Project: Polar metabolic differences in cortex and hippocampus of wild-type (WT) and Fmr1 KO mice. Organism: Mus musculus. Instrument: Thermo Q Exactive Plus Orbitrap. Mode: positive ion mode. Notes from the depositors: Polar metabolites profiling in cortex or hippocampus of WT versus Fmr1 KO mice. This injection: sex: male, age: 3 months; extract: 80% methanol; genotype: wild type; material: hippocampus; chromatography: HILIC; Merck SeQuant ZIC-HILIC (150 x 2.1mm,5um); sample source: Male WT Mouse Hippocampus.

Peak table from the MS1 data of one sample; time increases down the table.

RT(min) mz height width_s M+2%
4.23 223.114 4.9e4 10 -
4.25 90.092 5.0e5 6 -
4.25 75.100 4.1e5 7 -
4.25 268.146 2.7e5 7 -
4.25 114.128 2.5e5 16 -
4.25 74.061 2.4e5 17 -
4.25 196.133 8.8e4 50 -
4.25 268.050 7.8e4 13 -
4.25 338.341 6.9e4 63 -
4.25 300.779 6.6e4 30 -
4.25 231.251 6.3e4 7 -
4.25 109.051 6.2e4 30 -
4.27 179.120 7.7e4 59 -
4.27 236.091 7.2e4 24 -
4.27 175.131 5.4e4 36 -
4.30 170.081 2.0e5 42 -
4.30 172.097 1.8e5 27 -
4.30 257.113 1.4e5 29 -
4.30 140.038 1.1e5 35 -
4.30 274.165 8.2e4 22 -
4.30 258.108 8.1e4 32 -
4.30 140.071 7.1e4 12 -
4.30 165.139 6.7e4 12 -
4.30 122.071 6.1e4 9 -
4.30 138.062 4.7e4 13 -
4.30 166.097 4.1e4 10 -
4.32 267.173 3.7e5 26 -
4.32 112.051 3.2e5 29 -
4.32 284.196 2.7e5 137 -
4.32 228.123 1.0e5 10 -
4.32 219.174 7.3e4 56 -
4.32 197.128 6.0e4 7 -
4.32 79.022 5.3e4 32 -
4.35 244.098 1.7e5 32 -
4.35 260.160 1.7e5 29 -
4.35 180.102 7.2e4 69 -
4.35 101.116 6.8e4 50 -
4.35 179.130 6.3e4 17 -
4.35 201.123 6.0e4 13 -
4.37 126.066 3.2e5 23 -
4.37 136.056 2.6e5 23 -
4.37 428.275 1.4e5 102 -
4.37 240.142 1.2e5 110 -
4.37 160.097 6.5e4 55 -
4.37 481.187 4.8e4 12 -
4.39 191.048 2.7e5 19 -
4.39 220.106 2.1e5 13 -
4.39 136.067 2.0e5 22 -
4.39 357.170 1.6e5 12 -
4.39 219.134 1.5e5 36 -
4.39 217.118 1.1e5 37 -
4.39 162.112 1.0e5 40 -
4.39 212.084 9.9e4 19 -
4.39 148.043 9.1e4 17 -
4.39 95.086 7.5e4 91 -
4.39 836.542 5.6e4 14 -
4.39 183.095 5.2e4 10 -
4.39 242.113 4.7e4 12 -
4.39 136.049 4.5e4 9 -
4.39 140.107 3.9e4 9 -
4.42 139.050 5.4e5 17 -
4.42 141.066 4.2e5 6 -
4.42 220.129 2.4e5 29 -
4.42 136.067 2.3e5 22 -
4.42 203.111 1.6e5 29 -
4.42 116.034 6.5e4 26 -
4.42 170.093 5.4e4 13 -
4.42 123.117 4.9e4 14 -
4.44 157.170 2.4e5 61 -
4.44 215.139 1.6e5 36 -
4.44 128.954 1.4e5 85 -
4.44 335.174 1.3e5 13 -
4.44 193.122 6.9e4 32 -
4.44 234.185 6.1e4 14 -
4.44 627.533 4.3e4 6 -
4.44 155.107 3.5e4 7 -
4.47 134.027 2.8e5 17 -
4.47 147.065 8.3e4 39 -
4.47 217.107 6.1e4 26 -
4.47 86.006 5.5e4 12 -
4.47 291.172 4.8e4 14 -
4.49 184.097 7.2e5 32 -
4.49 137.059 6.2e5 33 -
4.49 119.035 3.0e5 9 -
4.49 174.112 1.0e5 22 -
4.49 383.217 7.7e4 49 -
4.49 347.149 7.4e4 9 -
4.49 245.118 6.8e4 16 -
4.49 145.133 6.4e4 62 -
4.49 116.062 6.1e4 33 -
4.49 191.164 5.9e4 25 -
4.49 355.172 4.7e4 10 -
4.51 95.061 5.0e5 10 -
4.51 246.114 2.5e5 33 -
4.51 114.061 1.4e5 25 -
4.51 230.138 1.3e5 27 -
4.51 271.092 1.3e5 22 -
4.51 218.127 1.1e5 25 -
4.51 146.081 1.1e5 42 -
4.51 310.176 7.2e4 22 -
